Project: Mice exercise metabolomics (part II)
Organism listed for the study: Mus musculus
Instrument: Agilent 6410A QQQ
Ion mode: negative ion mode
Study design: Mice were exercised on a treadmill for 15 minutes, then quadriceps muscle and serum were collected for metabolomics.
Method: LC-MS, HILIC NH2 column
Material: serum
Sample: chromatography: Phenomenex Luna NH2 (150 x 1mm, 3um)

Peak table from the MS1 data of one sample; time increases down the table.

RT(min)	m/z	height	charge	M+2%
24.03	193.059	1.2e3	-	-
24.03	958.975	1.1e3	-	-
24.03	503.281	8.0e2	-	-
24.04	395.871	1.5e3	-	-
24.04	157.128	1.2e3	-	-
24.04	198.962	1.0e3	-	-
24.04	162.843	9.7e2	-	-
24.04	329.927	9.6e2	-	-
24.04	177.043	8.9e2	-	-
24.04	290.910	8.9e2	-	-
24.04	441.875	7.7e2	-	-
24.04	173.082	7.6e2	-	-
24.06	260.923	1.6e3	-	-
24.06	261.061	1.5e3	-	-
24.06	380.908	1.3e3	1	-
24.06	293.895	9.2e2	-	-
24.06	350.862	7.9e2	-	-
24.08	338.901	1.9e3	-	-
24.08	272.890	1.7e3	-	-
24.08	230.920	8.2e2	-	-
24.08	171.142	7.4e2	-	-
24.09	398.867	1.4e3	-	-
24.09	370.874	1.2e3	-	-
24.09	174.067	7.8e2	-	-
24.11	255.828	1.2e3	-	-
24.13	186.979	1.6e3	-	-
24.13	500.847	7.1e2	-	-
24.14	193.062	1.1e3	-	-
24.14	439.884	9.7e2	-	-
24.14	503.287	9.2e2	-	-
24.14	412.830	7.3e2	-	-
24.14	806.998	7.1e2	-	-
24.16	230.923	1.1e3	-	-
24.16	219.849	8.4e2	-	-
24.18	311.916	2.0e3	-	-
24.18	59.018	8.4e2	-	-
24.18	152.944	8.1e2	-	-
24.18	473.850	7.5e2	-	-
24.18	212.936	7.2e2	-	-
24.19	209.937	1.6e3	-	-
24.19	534.813	1.2e3	-	-
24.19	116.967	1.0e3	-	-
24.19	293.897	9.1e2	-	-
24.21	297.827	1.7e3	-	-
24.21	261.064	1.4e3	-	-
24.21	329.928	1.0e3	-	-
24.21	174.064	8.5e2	-	-
24.21	195.818	8.4e2	-	-
24.21	476.847	8.3e2	-	-
24.21	171.141	7.9e2	-	-
24.21	578.818	7.9e2	-	-
24.23	397.871	1.5e3	-	-
24.23	138.942	7.3e2	-	-
24.24	214.918	1.9e3	-	-
24.24	285.106	1.7e3	-	-
24.24	157.127	1.4e3	-	-
24.24	253.020	1.4e3	-	-
24.24	331.924	1.3e3	-	-
24.24	352.861	1.1e3	-	-
24.24	318.890	1.0e3	-	-
24.26	209.070	9.2e2	-	-
24.28	283.273	1.5e3	-	-
24.28	380.910	1.3e3	-	-
24.28	162.847	1.1e3	-	-
24.28	171.146	7.0e2	-	-
24.29	397.867	1.6e3	-	-
24.29	260.925	1.4e3	-	-
24.29	299.825	1.3e3	-	-
24.29	230.919	9.5e2	-	-
24.29	115.080	7.2e2	-	-
24.31	156.951	1.5e3	-	-
24.31	487.286	1.0e3	-	-
24.31	195.814	9.5e2	-	-
24.31	253.023	8.3e2	-	-
24.33	366.893	1.5e3	-	-
24.33	157.130	1.4e3	-	-
24.33	325.026	1.1e3	-	-
24.33	116.969	9.7e2	-	-
24.33	880.029	9.6e2	-	-
24.36	176.052	2.0e3	-	-
24.36	160.847	1.4e3	-	-
24.36	248.980	9.5e2	-	-
24.36	806.989	8.8e2	-	-
24.36	270.942	8.6e2	-	-
24.36	219.852	8.4e2	-	-
24.38	289.915	1.1e3	-	-
24.38	475.851	9.6e2	-	-
24.41	274.885	1.3e3	-	-
24.41	439.879	1.1e3	-	-
24.43	290.907	9.0e2	-	-
24.43	365.891	7.5e2	-	-
24.44	414.881	1.5e3	-	-
24.44	186.978	1.3e3	-	-
24.44	294.891	8.1e2	-	-
24.46	260.922	1.2e3	-	-
24.46	442.870	9.7e2	-	-
24.46	253.018	9.7e2	-	-
24.46	285.051	8.3e2	-	-
24.46	456.833	8.0e2	-	-
24.46	263.058	7.4e2	-	-
